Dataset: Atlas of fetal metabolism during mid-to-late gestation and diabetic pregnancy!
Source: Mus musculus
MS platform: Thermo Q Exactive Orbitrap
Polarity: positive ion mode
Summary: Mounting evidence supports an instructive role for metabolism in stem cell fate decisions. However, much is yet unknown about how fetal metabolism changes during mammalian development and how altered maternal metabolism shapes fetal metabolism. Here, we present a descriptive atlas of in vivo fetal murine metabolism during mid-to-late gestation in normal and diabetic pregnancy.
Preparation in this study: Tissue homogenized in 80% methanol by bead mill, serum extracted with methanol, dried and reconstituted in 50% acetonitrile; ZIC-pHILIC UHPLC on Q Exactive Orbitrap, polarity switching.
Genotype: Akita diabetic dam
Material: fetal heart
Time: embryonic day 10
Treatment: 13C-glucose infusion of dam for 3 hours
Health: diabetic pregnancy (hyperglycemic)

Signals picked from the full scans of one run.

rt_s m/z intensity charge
308 148.0603 4.0e5 -
308 132.0655 3.1e5 -
308 114.0552 3.0e5 -
308 201.0823 1.5e5 -
308 261.0842 1.4e5 -
308 162.1123 1.1e5 -
308 656.1477 9.3e4 -
308 532.1914 9.1e4 -
308 184.0714 8.7e4 -
308 183.0415 3.9e4 -
308 645.2082 3.9e4 -
308 174.1487 3.9e4 -
308 136.1217 3.7e4 -
308 420.1971 3.7e4 -
308 134.1584 3.3e4 -
308 266.0879 3.2e4 -
308 653.0912 3.2e4 -
308 540.1765 3.1e4 -
308 144.0807 3.0e4 -
308 260.1489 2.9e4 -
308 418.1630 2.3e4 -
308 248.1125 2.3e4 -
308 512.0982 2.2e4 -
308 221.0917 2.1e4 -
308 332.1845 2.0e4 -
308 244.1902 1.9e4 -
311 157.0606 3.5e5 1
311 645.1054 3.3e5 -
311 194.0481 2.2e5 -
311 201.0443 1.6e5 -
311 201.0234 1.3e5 -
311 231.0972 1.1e5 -
311 205.0817 1.1e5 -
311 279.0291 1.0e5 -
311 167.0450 9.4e4 -
311 439.0527 8.8e4 -
311 409.0824 8.5e4 -
311 165.0310 7.5e4 -
311 431.0640 7.4e4 -
311 295.1284 7.0e4 -
311 201.0400 6.9e4 -
311 134.1121 6.0e4 -
311 246.1097 5.9e4 -
311 501.0556 5.2e4 -
311 201.0160 5.2e4 -
311 631.1094 5.1e4 -
311 201.0710 4.8e4 -
311 450.0950 4.7e4 -
311 201.0124 4.7e4 -
311 845.1431 4.6e4 -
311 201.1249 4.4e4 -
311 639.0882 4.0e4 -
311 839.2042 3.8e4 -
311 336.0870 3.1e4 -
311 461.1886 3.0e4 -
311 264.0603 2.9e4 -
311 133.0719 2.8e4 -
311 515.2026 2.6e4 -
311 814.2247 2.4e4 -
311 214.1263 2.4e4 -
311 154.0609 2.4e4 -
311 230.1018 2.2e4 -
311 143.1066 2.2e4 -
311 380.1907 2.2e4 -
314 623.1251 3.0e5 1
314 239.0077 2.1e5 -
314 232.0941 1.8e5 -
314 412.1392 1.6e5 1
314 119.0704 1.6e5 -
314 634.1666 1.0e5 -
314 101.0601 7.7e4 -
314 134.1003 7.4e4 -
314 160.0603 6.1e4 -
314 134.1228 5.8e4 -
314 275.1021 5.2e4 -
314 329.1844 5.1e4 -
314 439.1830 4.3e4 -
314 320.1099 4.1e4 -
314 394.0922 3.9e4 -
314 227.1135 3.7e4 -
314 134.1360 3.7e4 -
314 339.0946 3.6e4 -
314 274.1054 3.3e4 -
314 839.1318 3.2e4 -
314 406.1811 3.0e4 -
314 135.1145 3.0e4 -
314 504.1595 2.9e4 -
314 382.0922 2.9e4 -
314 231.0626 2.8e4 -
314 220.1540 2.8e4 -
314 159.0915 2.5e4 -
314 83.0496 2.4e4 -
314 224.1278 2.4e4 -
314 365.2062 2.3e4 -
314 408.0860 2.2e4 -
314 823.1548 2.2e4 -
314 288.1438 2.1e4 -
314 528.4977 2.0e4 -
317 116.1073 1.8e5 -
317 200.9767 1.6e5 -
317 261.1441 1.2e5 -
317 212.0137 1.1e5 -
317 201.1288 7.8e4 -
317 82.9891 7.0e4 -
317 390.1320 6.4e4 -
317 313.1751 6.1e4 -
317 483.0452 4.0e4 -
317 238.1280 3.5e4 -
317 443.0527 3.3e4 -
317 327.0075 3.2e4 -
317 213.1119 3.1e4 -
317 260.0908 2.3e4 -
317 71.0491 2.0e4 -
321 258.1192 2.8e5 1
321 212.1275 2.1e5 -
321 282.0828 1.3e5 -
321 400.2435 1.1e5 -
321 134.1341 7.6e4 -
321 201.0599 6.2e4 -
321 646.1090 6.0e4 -
321 212.0546 5.2e4 -
321 201.0908 4.9e4 -
321 134.1218 4.3e4 -
321 278.1231 3.7e4 -
321 98.0968 3.3e4 -
321 410.0868 3.3e4 -
321 632.1132 3.3e4 -
321 111.0209 2.9e4 -
321 231.1227 2.8e4 -
321 171.1377 2.4e4 -
321 504.1358 2.1e4 -
321 198.1125 1.8e4 -
323 348.1411 2.6e5 1
323 212.0588 1.8e5 -
323 206.1385 1.2e5 -
323 212.1365 7.3e4 -
323 212.1788 6.2e4 -
323 178.1072 6.1e4 -
323 589.2193 5.2e4 -
323 186.1851 3.9e4 -
323 578.1768 3.3e4 -
323 238.0741 2.9e4 -
323 704.1797 2.9e4 -
323 171.1010 2.8e4 -
323 856.1912 2.5e4 -
323 497.2014 2.4e4 -
323 187.0712 2.1e4 -
327 816.2204 2.6e5 1
327 518.1755 2.4e5 1
327 212.0843 1.9e5 -
327 212.0864 1.8e5 -
327 175.0712 1.5e5 -
327 244.0925 1.4e5 -
327 210.0429 1.3e5 -
327 222.0969 1.2e5 -
327 204.0865 1.1e5 -
327 215.0940 9.8e4 -
327 318.1112 8.4e4 -
327 444.1368 7.8e4 -
327 318.0683 7.6e4 -
327 238.1069 7.4e4 -
327 526.1609 6.1e4 -
327 212.1185 5.7e4 -
327 318.1150 5.4e4 -
327 246.1332 4.9e4 -
327 348.2008 4.2e4 -
327 212.0782 4.0e4 -
327 244.1175 3.7e4 -
327 186.0759 2.9e4 -
327 421.1997 2.7e4 -
327 158.0446 2.6e4 -
327 218.1133 2.6e4 -
327 600.1585 2.5e4 -
327 135.0666 2.4e4 -
327 159.0763 2.3e4 -
327 525.1645 2.3e4 -
327 184.1330 1.9e4 -
330 166.1073 3.1e5 1
330 616.1755 2.9e5 1
330 358.1060 2.4e5 1
330 529.2182 1.8e5 1
330 404.2062 1.8e5 -
330 212.1052 1.7e5 -
330 445.0601 1.6e5 -
330 118.0501 1.4e5 -
330 194.1021 1.4e5 -
330 387.1793 1.1e5 -
330 155.0102 8.3e4 -
330 100.0397 8.2e4 -
330 272.0887 7.0e4 -
330 212.1115 6.6e4 -
330 604.3748 5.8e4 -
330 483.1573 5.7e4 -
330 212.0516 5.7e4 -
330 373.1363 5.4e4 -
330 188.0915 5.3e4 -
330 172.0367 4.6e4 -
330 339.1758 4.3e4 -
330 266.1230 4.2e4 -
330 306.1907 4.2e4 -
